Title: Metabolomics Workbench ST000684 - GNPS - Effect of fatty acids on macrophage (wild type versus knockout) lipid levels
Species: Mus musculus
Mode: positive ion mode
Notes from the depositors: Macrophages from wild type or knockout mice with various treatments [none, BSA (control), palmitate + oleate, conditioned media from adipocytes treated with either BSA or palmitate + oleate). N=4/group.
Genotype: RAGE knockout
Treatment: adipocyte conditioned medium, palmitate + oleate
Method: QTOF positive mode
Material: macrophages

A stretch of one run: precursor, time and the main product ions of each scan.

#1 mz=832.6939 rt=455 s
  774.6348 / 100
  184.0738 / 44
  612.6093 / 35
  630.6248 / 31
  803.6389 / 23
  631.6309 / 18
  517.8496 / 14
  813.7085 / 12
  803.6151 / 12
  792.5635 / 11
  803.1113 / 10
  731.5562 / 9
  613.6111 / 9
  766.5311 / 7

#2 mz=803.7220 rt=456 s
  803.7227 / 100
  184.0733 / 24
  641.6309 / 7
  623.6112 / 2
  385.2754 / 2
  785.7102 / 1
  760.5381 / 1
  640.6320 / 1
  605.6025 / 1
  185.0761 / 1
  420.3266 / 1
  663.5710 / 1
  640.6057 / 1
  125.0006 / 1

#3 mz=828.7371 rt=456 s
  828.7312 / 100
  666.6406 / 31
  184.0731 / 23
  648.6240 / 13
  768.5220 / 4
  630.6099 / 1
  810.6982 / 1
  282.2789 / 1
  185.0751 / 1
  300.2898 / 1
  264.2644 / 1

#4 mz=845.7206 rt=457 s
  787.6706 / 100
  845.7195 / 21
  184.0728 / 16

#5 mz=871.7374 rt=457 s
  813.6860 / 100
  871.7402 / 17
  184.0733 / 15
  814.6905 / 2

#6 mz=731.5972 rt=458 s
  339.2901 / 100
  340.2936 / 98
  590.5583 / 58
  392.2939 / 54
  393.2971 / 52
  713.5687 / 8
  463.2985 / 7
  368.3255 / 6
  308.3008 / 5
  462.2961 / 5
  367.3204 / 5
  589.5564 / 4
  307.3012 / 4
  294.3162 / 3

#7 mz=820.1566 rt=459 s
  820.1510 / 100
  762.6077 / 31
  761.6204 / 26
  184.0722 / 14
  679.5667 / 10
  790.6128 / 7
  777.5493 / 6
  637.6251 / 6
  760.6280 / 4
  612.6091 / 4
  630.6193 / 3
  636.6346 / 3
  641.6216 / 3
  813.6791 / 3

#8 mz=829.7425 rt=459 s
  829.7357 / 100
  184.0731 / 21
  667.6420 / 10
  649.6329 / 4
  666.6470 / 1
  811.7246 / 1
  786.5577 / 1
  769.5348 / 1
  185.0771 / 1
  827.0796 / 1
  648.6287 / 1

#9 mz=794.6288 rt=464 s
  794.6169 / 100
  417.3370 / 13
  653.5736 / 11
  184.0732 / 7
  378.2785 / 5
  389.3048 / 4
  406.3057 / 2
  403.3268 / 1
  540.3485 / 1
  736.5763 / 1
  132.1388 / 1
  392.2935 / 1
  736.6208 / 1
  735.5353 / 1

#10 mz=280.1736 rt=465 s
  149.0232 / 100
  150.0264 / 98
  206.0894 / 17
  205.0863 / 6
  121.0280 / 5
  122.0315 / 4

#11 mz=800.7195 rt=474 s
  659.5955 / 100
  184.0723 / 60
  782.7051 / 35
  620.6562 / 14
  280.3202 / 7
  602.6477 / 4
  783.6824 / 3
  660.5934 / 3

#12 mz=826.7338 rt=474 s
  685.6125 / 100
  808.7173 / 61
  646.6755 / 27
  184.0733 / 23
  280.3214 / 13
  767.6009 / 9
  628.6589 / 6
  627.5289 / 4
  641.5790 / 4
  664.6812 / 4
  643.6093 / 3
  686.6219 / 3

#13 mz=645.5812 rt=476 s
  628.5402 / 100
  610.5258 / 45
  312.2417 / 22
  311.2355 / 21
  386.2765 / 21
  385.2752 / 15
  293.2261 / 11
  388.2944 / 10
  294.2303 / 10
  387.2939 / 7
  227.1801 / 4
  269.2265 / 3
  627.5280 / 3
  330.2532 / 3

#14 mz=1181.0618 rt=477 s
  612.5570 / 100
  1181.0610 / 32
  577.5201 / 32
  551.5028 / 29
  586.5391 / 26
  313.2736 / 20
  339.2873 / 14
  595.5305 / 10
  628.6083 / 7
  569.5239 / 5
  585.5540 / 3
  613.5558 / 2

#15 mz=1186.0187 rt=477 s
  617.5116 / 100
  1186.0112 / 62
  591.4955 / 36
  633.5634 / 4
  618.5227 / 2

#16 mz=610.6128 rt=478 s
  610.6201 / 100
  592.6121 / 20
  575.5138 / 19
  339.2893 / 14
  59.0621 / 11
  311.2614 / 8
  280.3244 / 8
  593.5698 / 7
  313.2767 / 6
  543.5140 / 5
  593.5103 / 5
  328.3172 / 4
  561.5168 / 3
  577.5179 / 3

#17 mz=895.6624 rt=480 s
  617.5107 / 100
  895.6703 / 43
  301.1411 / 21
  808.6271 / 10
  392.2541 / 8
  417.3365 / 3

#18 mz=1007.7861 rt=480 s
  617.5100 / 100
  1007.7767 / 71
  413.2659 / 66

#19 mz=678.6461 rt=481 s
  357.3590 / 100
  661.5985 / 49
  643.5885 / 22
  59.0632 / 22
  287.2400 / 18
  361.2712 / 18
  563.5109 / 14
  563.5424 / 13
  269.2239 / 11
  203.1762 / 7
  602.5741 / 7
  356.3622 / 5
  291.2270 / 5
  184.0748 / 4

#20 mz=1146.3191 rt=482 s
  1146.3262 / 100
  355.0717 / 11
  1111.2889 / 11
  429.0882 / 10
  371.1025 / 9
  445.1169 / 8
  281.0494 / 3
  503.1104 / 3
  341.0185 / 3
  836.1722 / 3
  835.6704 / 3
  519.1385 / 2
  577.1194 / 1
  267.0002 / 1

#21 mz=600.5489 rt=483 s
  565.5214 / 100
  313.2749 / 40
  600.5574 / 39
  327.2895 / 39
  583.5285 / 5
  299.2576 / 3
  415.2578 / 3
  383.3139 / 3
  341.3045 / 2

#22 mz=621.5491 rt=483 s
  603.5878 / 100
  621.5516 / 74
  339.2891 / 43
  604.5386 / 29
  262.2527 / 17
  263.2567 / 14
  586.5275 / 13
  603.5168 / 10
  585.5825 / 7
  265.2629 / 4
  362.2791 / 4
  288.2393 / 4
  361.2730 / 4
  287.2385 / 3

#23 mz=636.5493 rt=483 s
  618.6196 / 100
  264.2692 / 26
  636.5588 / 15
  600.6009 / 8
  278.3054 / 6
  619.5685 / 5
  601.5847 / 3
  600.6246 / 3
  601.6069 / 3
  601.5054 / 2
  588.6082 / 2
  252.2685 / 2
  282.2844 / 2
  278.2853 / 2

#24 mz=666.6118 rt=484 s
  551.5044 / 100
  631.5548 / 3
  393.2404 / 2

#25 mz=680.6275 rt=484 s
  663.4523 / 100
  607.3933 / 27
  551.3279 / 18
  495.2660 / 18
  565.5262 / 5
  663.6086 / 4
  359.3626 / 4
  439.2071 / 4
  59.0630 / 3
  664.4554 / 2

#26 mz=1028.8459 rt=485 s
  638.5771 / 100
  603.5326 / 75
  391.2803 / 60
  1028.8527 / 58
  623.4926 / 37
  575.4960 / 32
  815.7225 / 22
  339.2924 / 19
  970.7677 / 14
  577.5135 / 11
  815.6747 / 10
  602.5166 / 9
  311.2573 / 8
  651.5470 / 7

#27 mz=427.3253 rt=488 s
  427.3282 / 100
  418.3273 / 22
  162.9460 / 21
  264.2691 / 15
  418.8257 / 11
  222.0218 / 6
  185.1225 / 5
  265.2752 / 3
  184.0720 / 2
  383.1646 / 2
  295.2059 / 2
  88.1152 / 2
  412.3267 / 1
  376.4004 / 1

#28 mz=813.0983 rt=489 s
  184.0725 / 100
  628.5419 / 50
  627.5341 / 10
  795.6973 / 6
  651.6451 / 6
  341.3059 / 3
  632.6232 / 3
  633.6459 / 3
  342.3065 / 3
  795.6606 / 3
  207.9966 / 3
  606.5510 / 3
  650.6542 / 3
  650.6282 / 2

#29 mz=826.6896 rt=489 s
  815.7017 / 100
  826.6774 / 57
  816.7059 / 36
  778.6072 / 24
  184.0728 / 23
  654.6125 / 10
  685.6124 / 7
  779.6146 / 6
  655.6218 / 3
  627.5353 / 3

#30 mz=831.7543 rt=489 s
  831.7538 / 100
  184.0731 / 20
  669.6575 / 11
  651.6500 / 4
  668.6596 / 2
  813.7325 / 1

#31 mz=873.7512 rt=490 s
  815.7026 / 100
  873.7523 / 22
  184.0732 / 13

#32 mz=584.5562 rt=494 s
  549.5234 / 100
  567.5355 / 36
  584.5586 / 30
  339.2917 / 18
  313.2742 / 17
  325.2763 / 7
  311.2580 / 7
  299.2535 / 6
  299.2661 / 4

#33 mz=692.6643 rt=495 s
  692.6636 / 100
  577.5182 / 69
  414.2672 / 32
  413.2657 / 20
  301.1407 / 10
  657.5763 / 7
  59.0624 / 7
  675.5923 / 7
  302.1454 / 5
  675.4983 / 4
  616.6085 / 3
  551.5010 / 2
  313.2736 / 2
  418.3427 / 2

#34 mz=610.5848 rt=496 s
  575.5405 / 100
  593.5507 / 59
  610.5815 / 52
  339.2891 / 44
  325.2732 / 17
  311.2634 / 7
  313.2740 / 7
  365.3058 / 5
  592.5883 / 5
  495.4355 / 4
  495.4561 / 3
  337.2771 / 3
  351.2917 / 3
  592.5598 / 2

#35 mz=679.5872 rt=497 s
  679.5856 / 100
  511.2408 / 45
  623.3716 / 18
  567.3054 / 16
  455.1830 / 6
  663.4581 / 5
  564.5304 / 2
  399.1156 / 2
  607.3979 / 2
  551.3252 / 1
  616.5961 / 1
  59.0627 / 1

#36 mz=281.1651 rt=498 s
  151.0280 / 100
  150.0265 / 81
  149.0232 / 60
  281.1637 / 26
  207.0907 / 19
  206.0893 / 9
  121.0279 / 3
  122.0319 / 3
  205.0860 / 3
  123.0327 / 2

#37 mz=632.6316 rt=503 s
  632.6237 / 100
  264.2692 / 22
  614.5944 / 14
  265.2721 / 9
  390.3077 / 4
  266.2749 / 3
  282.2800 / 3
  597.5904 / 3
  389.3054 / 3
  316.2712 / 3
  315.2689 / 2
  392.3229 / 2
  252.2692 / 2
  602.6137 / 2

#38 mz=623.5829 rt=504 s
  605.6056 / 100
  264.2685 / 42
  265.2720 / 36
  587.5965 / 22
  282.2789 / 8
  283.2826 / 7
  575.5960 / 6
  252.2680 / 5
  253.2713 / 4
  341.3038 / 2

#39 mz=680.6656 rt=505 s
  680.6657 / 100
  663.4545 / 27
  59.0632 / 17
  607.3904 / 10
  604.6016 / 6
  551.3301 / 6
  495.2659 / 5
  565.5254 / 2
  264.2688 / 2
  620.4982 / 1
  622.6109 / 1
  439.2016 / 1
  678.4942 / 1
  586.5908 / 1

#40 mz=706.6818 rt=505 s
  706.6807 / 100
  59.0633 / 24
  630.6151 / 10
  605.6052 / 3
  648.6270 / 3
  264.2691 / 2
  704.4298 / 1
  612.6085 / 1
  184.0711 / 1

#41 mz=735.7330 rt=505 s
  735.7341 / 100
  88.1132 / 31
  630.6171 / 23
  648.6258 / 12
  264.2692 / 4
  184.0713 / 3
  612.5972 / 1
  612.6235 / 1
  185.0771 / 1
  550.4902 / 1
  282.2776 / 1
  653.5424 / 1

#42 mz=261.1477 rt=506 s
  98.9761 / 100
  160.0397 / 33
  159.0352 / 32
  141.0070 / 29
  99.9779 / 27
  226.1118 / 24
  191.0856 / 24
  160.0015 / 16
  158.9946 / 13
  141.0496 / 10
  140.9541 / 10
  140.0020 / 9
  243.1694 / 7
  142.0344 / 3

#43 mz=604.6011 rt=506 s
  604.5964 / 100
  264.2689 / 49
  586.5932 / 13
  282.2791 / 8
  252.2688 / 6
  574.5929 / 3
  340.3584 / 2

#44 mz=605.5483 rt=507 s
  264.2690 / 100
  265.2725 / 88
  587.5939 / 47
  282.2796 / 14
  283.2824 / 11
  252.2694 / 10
  575.5947 / 10
  253.2717 / 7

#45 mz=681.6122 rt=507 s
  664.4599 / 100
  59.0635 / 49
  608.3953 / 29
  552.3342 / 21
  604.6052 / 21
  496.2686 / 15
  622.6179 / 10
  605.6151 / 8
  264.2694 / 8
  566.5167 / 6
  551.3269 / 5
  495.2694 / 5
  664.6290 / 4
  607.4095 / 4

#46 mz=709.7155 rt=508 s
  709.7140 / 100
  88.1132 / 21
  604.6070 / 13
  622.6130 / 6
  551.5067 / 4
  264.2676 / 3
  59.0634 / 2
  646.6757 / 2
  632.6296 / 2
  692.4927 / 2
  586.5924 / 1
  633.6361 / 1
  594.5438 / 1
  674.5459 / 1

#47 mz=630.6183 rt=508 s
  630.6135 / 100
  264.2685 / 40
  612.6078 / 13
  282.2796 / 8
  252.2677 / 5
  600.6081 / 2

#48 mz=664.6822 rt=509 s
  646.6702 / 100
  664.6748 / 45
  280.3215 / 30
  549.4913 / 18
  629.5403 / 11
  628.6596 / 9
  647.6733 / 9
  608.3947 / 8
  552.3274 / 6
  496.2736 / 6
  298.3332 / 5
  647.5499 / 3
  268.3199 / 3
  616.6679 / 2

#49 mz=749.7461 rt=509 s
  749.7470 / 100
  102.1276 / 31
  630.6105 / 10
  648.6372 / 9
  689.5120 / 7
  430.3456 / 5
  632.6329 / 4
  264.2698 / 4
  184.0724 / 4
  630.6442 / 4
  630.5413 / 4
  88.1134 / 4
  629.5807 / 3
  432.3423 / 3

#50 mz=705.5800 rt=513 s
  705.5813 / 100
  632.6334 / 8
  184.0744 / 3
  74.0972 / 3
  579.3646 / 2
  688.5848 / 2
  59.0630 / 1
  647.6178 / 1
  321.2169 / 1
  606.6209 / 1
  607.5720 / 1
  590.5216 / 1
  688.6279 / 1
  614.6131 / 1

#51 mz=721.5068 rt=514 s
  721.5020 / 100
  606.5504 / 9
  88.1117 / 4
  634.6467 / 2
  59.0632 / 2
  580.5447 / 2
  184.0722 / 2
  633.6353 / 2
  89.1155 / 1
  630.6273 / 1
  704.5569 / 1
  615.6045 / 1
  648.6169 / 1
  268.2992 / 1

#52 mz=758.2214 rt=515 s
  758.2227 / 100
  281.0512 / 16
  503.1067 / 13
  429.0886 / 9
  341.0197 / 7
  355.0684 / 5
  415.0374 / 5
  221.0849 / 3
  184.0721 / 2
  147.0666 / 2
  207.0316 / 1
  326.9632 / 1
  295.1036 / 1
  266.9997 / 1

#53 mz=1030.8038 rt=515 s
  577.5187 / 100
  1030.7961 / 75
  339.2895 / 16
  1013.7723 / 13
  651.5350 / 8
  603.5386 / 5
  995.7693 / 5
  623.5016 / 4
  605.5476 / 4

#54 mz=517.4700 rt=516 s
  517.4728 / 100
  480.9355 / 6
  123.1184 / 6
  480.9166 / 3
  457.2836 / 2
  59.0638 / 2
  323.2274 / 2
  95.0829 / 1
  124.1200 / 1
  481.4514 / 1
  127.1173 / 1

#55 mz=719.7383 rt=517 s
  719.7343 / 100
  604.5417 / 24
  88.1134 / 21
  578.5253 / 18
  618.6122 / 11
  632.6381 / 11
  600.5975 / 4
  605.5410 / 4
  577.5085 / 2
  684.5901 / 2
  621.4811 / 2
  579.5174 / 2
  301.1412 / 1
  614.6149 / 1

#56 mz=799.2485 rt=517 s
  799.2461 / 100
  391.2860 / 66
  392.2879 / 62
  614.5562 / 18
  739.5698 / 17
  149.0228 / 14
  781.6736 / 10
  184.0707 / 10
  59.0625 / 8
  658.5816 / 7
  167.0339 / 5
  790.5823 / 5
  526.4534 / 5
  658.5063 / 5

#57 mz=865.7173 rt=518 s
  865.7057 / 100
  806.6423 / 11
  682.6534 / 6
  680.5768 / 2
  587.5646 / 2
  805.5970 / 1
  587.5272 / 1
  805.6246 / 1
  806.5703 / 1
  783.5955 / 1
  848.7388 / 1
  699.5162 / 1
  805.5286 / 1
  581.1937 / 1

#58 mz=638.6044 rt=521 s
  620.6234 / 100
  523.4677 / 45
  603.5553 / 19
  265.2700 / 14
  339.2886 / 13
  264.2665 / 10
  602.6197 / 8
  621.5757 / 7
  266.2727 / 5
  283.2797 / 3
  621.6160 / 3
  251.2571 / 3
  353.3098 / 2
  618.6186 / 2

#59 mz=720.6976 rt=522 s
  605.5497 / 100
  703.6077 / 36
  579.5309 / 35
  184.0723 / 13
  703.4800 / 10
  342.3080 / 10
  419.3454 / 9
  417.3313 / 8
  685.5905 / 8
  685.6181 / 7
  703.5391 / 7
  343.3084 / 7
  421.2620 / 6
  59.0624 / 5

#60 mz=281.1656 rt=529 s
  151.0276 / 100
  150.0262 / 81
  149.0229 / 53
  281.1654 / 25
  207.0910 / 15
  206.0889 / 6
  121.0290 / 3
  122.0310 / 3
  123.0340 / 3
  205.0861 / 3

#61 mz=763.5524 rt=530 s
  763.5558 / 100
  578.5239 / 21
  59.0624 / 2
  577.5028 / 2
  88.1111 / 2
  447.3279 / 1
  184.0726 / 1
  745.5582 / 1
  658.6464 / 1
  703.5013 / 1
  577.5324 / 1
  655.5469 / 1
  632.6385 / 1
  681.5886 / 1

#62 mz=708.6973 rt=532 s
  708.6982 / 100
  59.0630 / 27
  632.6339 / 11
  650.6471 / 3
  264.2692 / 3
  706.4401 / 1
  614.6277 / 1
  635.6536 / 1

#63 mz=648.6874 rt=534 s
  648.6819 / 100
  630.6208 / 21
  280.3206 / 13
  264.2692 / 7
  280.2649 / 7
  630.6797 / 3
  298.3340 / 2
  268.3234 / 2
  282.2776 / 2
  612.6073 / 2
  368.3882 / 1
  263.2406 / 1
  613.5692 / 1
  613.5939 / 1

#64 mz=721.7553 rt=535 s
  721.7531 / 100
  88.1134 / 39
  634.6464 / 15
  606.5592 / 5
  686.6052 / 2
  616.6461 / 2
  268.3015 / 2
  422.3716 / 2
  686.6296 / 2
  339.2912 / 2
  340.2978 / 1
  421.3737 / 1
  580.5294 / 1
  59.0620 / 1

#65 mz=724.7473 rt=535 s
  724.7502 / 100
  361.2712 / 15
  633.6414 / 15
  364.2578 / 9
  59.0637 / 5
  632.6258 / 5
  583.5114 / 5
  264.2681 / 4
  651.6335 / 4
  484.2870 / 4
  707.5169 / 4
  88.1108 / 3
  689.6888 / 3
  664.4599 / 3

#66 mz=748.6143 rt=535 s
  748.6116 / 100
  432.3472 / 15
  385.2745 / 6
  688.4301 / 4
  607.5582 / 4
  184.0719 / 2
  731.7264 / 2
  607.5256 / 2
  369.3600 / 1
  633.5826 / 1
  688.5907 / 1
  364.2572 / 1
  606.5720 / 1
  438.2998 / 1

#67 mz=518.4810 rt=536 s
  518.4802 / 100
  381.2997 / 12
  123.1164 / 6
  159.0656 / 5
  441.3223 / 4
  481.9190 / 2
  483.3484 / 2
  501.2434 / 2
  482.4435 / 2
  483.3711 / 1
  481.9494 / 1
  501.3998 / 1
  516.8260 / 1
  81.0721 / 1

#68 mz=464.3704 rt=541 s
  464.3769 / 100
  74.0980 / 53
  431.0925 / 7
  88.1136 / 5
  447.3593 / 5
  447.1063 / 4
  171.1353 / 4
  102.1310 / 3
  343.0233 / 3
  149.0269 / 3
  186.1578 / 2
  417.3254 / 1
  326.9916 / 1

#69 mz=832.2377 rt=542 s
  832.2405 / 100
  355.0700 / 21
  281.0510 / 7
  429.0872 / 4
  221.0822 / 3
  503.1063 / 3
  341.0183 / 3
  415.0383 / 2
  691.6613 / 2
  577.1276 / 1
  267.0001 / 1
  207.0306 / 1
  147.0663 / 1
  829.5626 / 1

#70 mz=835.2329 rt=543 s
  835.2368 / 100
  776.5908 / 7
  356.0722 / 6
  652.6011 / 5
  357.0707 / 4
  355.0731 / 4
  715.4613 / 4
  650.5164 / 3
  748.4890 / 3
  734.5772 / 3
  358.0626 / 3
  281.0472 / 2
  221.0851 / 2
  282.0500 / 2

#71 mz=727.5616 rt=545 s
  727.5616 / 100
  255.2104 / 14
  583.4541 / 6
  532.4984 / 3
  449.3595 / 2
  645.6280 / 2
  686.4362 / 1
  257.2249 / 1
  629.5635 / 1
  692.6568 / 1
  709.4244 / 1
  531.9895 / 1
  147.1158 / 1
  381.3152 / 1

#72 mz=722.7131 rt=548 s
  722.7156 / 100
  607.5638 / 24
  705.4897 / 9
  59.0625 / 7
  705.6761 / 4
  449.3578 / 2
  362.2458 / 2
  663.4639 / 2
  687.6892 / 2
  577.5239 / 2
  705.3766 / 2
  705.6276 / 2
  687.6326 / 2
  705.7047 / 1

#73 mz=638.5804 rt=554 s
  620.6584 / 100
  523.4720 / 60
  269.3041 / 24
  268.2980 / 22
  369.3916 / 12
  270.3069 / 9
  621.6156 / 8
  603.5368 / 8
  370.3952 / 8
  339.2876 / 6
  287.3122 / 5
  618.6443 / 4
  313.2713 / 3
  368.3861 / 3

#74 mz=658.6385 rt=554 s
  640.6302 / 100
  658.6478 / 23
  360.3526 / 17

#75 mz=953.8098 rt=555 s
  640.6286 / 100
  675.6615 / 38
  279.1591 / 32
  953.8079 / 31
  205.0853 / 9
  360.3527 / 7
  149.0222 / 6
  658.6423 / 4

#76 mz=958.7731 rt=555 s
  680.6224 / 100
  958.7772 / 50
  301.1410 / 26

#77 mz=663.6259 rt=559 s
  495.2646 / 100
  607.3904 / 97
  551.3294 / 84
  645.6224 / 69
  439.2058 / 28
  313.2750 / 28
  645.6878 / 10
  565.5486 / 8
  383.1438 / 8
  565.4885 / 6
  549.4764 / 6
  421.3697 / 6
  549.5082 / 4
  294.3167 / 4

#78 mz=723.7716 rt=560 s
  723.7717 / 100
  88.1126 / 26
  663.4540 / 13
  636.6652 / 11
  688.6381 / 11
  608.5667 / 7
  625.5119 / 6
  705.6851 / 4
  603.5427 / 3
  688.6793 / 3
  706.5042 / 3
  706.7166 / 2
  607.3821 / 2
  664.4581 / 2

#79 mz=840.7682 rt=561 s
  840.7766 / 100
  551.4988 / 68
  655.5626 / 65
  549.4848 / 62
  823.7344 / 13
  805.7314 / 9
  763.5036 / 8
  775.5408 / 6
  793.5608 / 4
  567.4911 / 4
  523.4737 / 3
  579.5411 / 2
  782.5616 / 2
  656.5740 / 2

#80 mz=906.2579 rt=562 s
  906.2618 / 100
  429.0889 / 18
  355.0700 / 11
  341.0189 / 4
  281.0513 / 4
  221.0836 / 3
  889.2345 / 2
  503.1085 / 2
  295.1031 / 1
  415.0390 / 1
  207.0316 / 1
  651.1483 / 1
  266.9993 / 1
  400.9826 / 1

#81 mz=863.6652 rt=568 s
  863.6652 / 100
  69.0460 / 10
  590.4918 / 4
  846.7374 / 4
  564.4639 / 4
  578.5215 / 3
  589.4832 / 3
  592.5109 / 2
  550.4958 / 2
  563.4678 / 2
  846.7044 / 2
  591.4992 / 2
  576.5167 / 1
  577.5112 / 1

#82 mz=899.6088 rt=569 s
  817.6099 / 100
  899.6161 / 26

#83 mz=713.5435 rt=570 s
  713.5510 / 100
  197.0802 / 11
  496.4489 / 6
  440.3850 / 4
  495.4445 / 4
  439.3774 / 3
  468.4082 / 3
  580.5459 / 3
  412.3555 / 2
  467.4080 / 2
  640.5929 / 1
  631.4739 / 1
  552.5039 / 1
  431.1862 / 1

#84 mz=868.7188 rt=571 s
  577.5184 / 100
  551.5020 / 83
  868.7150 / 30
  851.7702 / 24
  833.7598 / 23
  683.5983 / 19
  579.5271 / 7
  595.5326 / 5
  549.4844 / 4
  578.5176 / 3

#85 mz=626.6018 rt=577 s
  626.6096 / 100
  353.3409 / 95
  507.5130 / 50
  367.3553 / 17
  609.5873 / 9
  381.3727 / 9
  609.5109 / 6
  309.2414 / 4
  521.5331 / 4
  295.2271 / 4
  339.3263 / 3
  327.2603 / 3
  577.5917 / 2
  277.2137 / 2

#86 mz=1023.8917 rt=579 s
  1023.8861 / 100
  184.0728 / 11
  59.0630 / 3
  769.6696 / 1
  767.6466 / 1
  1020.6146 / 1

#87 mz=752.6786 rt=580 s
  752.6834 / 100
  734.7389 / 14
  507.4396 / 14
  361.2736 / 11
  481.4253 / 10
  509.4548 / 9
  493.4268 / 9
  535.4716 / 7
  479.4105 / 7
  392.2911 / 7
  495.4385 / 6
  611.5385 / 6
  369.3504 / 5
  521.4603 / 4

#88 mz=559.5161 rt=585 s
  559.5211 / 100
  525.8966 / 4
  123.1182 / 3
  523.4866 / 3
  542.9316 / 2
  522.9722 / 2
  281.1240 / 2
  542.1525 / 2
  522.9605 / 1
  59.0624 / 1
  168.1416 / 1
  541.5447 / 1
  481.8595 / 1
  281.1997 / 1

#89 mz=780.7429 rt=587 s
  780.7366 / 100
  745.6276 / 42
  521.4571 / 28
  509.4896 / 26
  535.5063 / 21
  537.5150 / 9
  475.3380 / 9
  524.5306 / 5
  763.6462 / 5
  223.0435 / 4
  507.4801 / 4
  222.0524 / 4
  762.7546 / 3
  763.7584 / 3

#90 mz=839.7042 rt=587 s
  654.5558 / 100
  774.5460 / 76
  762.5142 / 76
  537.5283 / 56
  792.5640 / 24
  655.5724 / 24
  566.4877 / 21
  552.5134 / 21
  522.2656 / 17
  521.4550 / 16
  583.5116 / 15
  653.5574 / 15
  547.4719 / 14
  792.5410 / 13

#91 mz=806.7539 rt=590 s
  806.7489 / 100
  535.5027 / 39
  547.4738 / 18
  788.7689 / 4
  507.4736 / 3
  533.4841 / 3
  789.7397 / 3
  771.6515 / 2
  563.5227 / 2
  509.4845 / 2
  549.4817 / 2
  788.8093 / 2
  237.2177 / 1
  719.4416 / 1
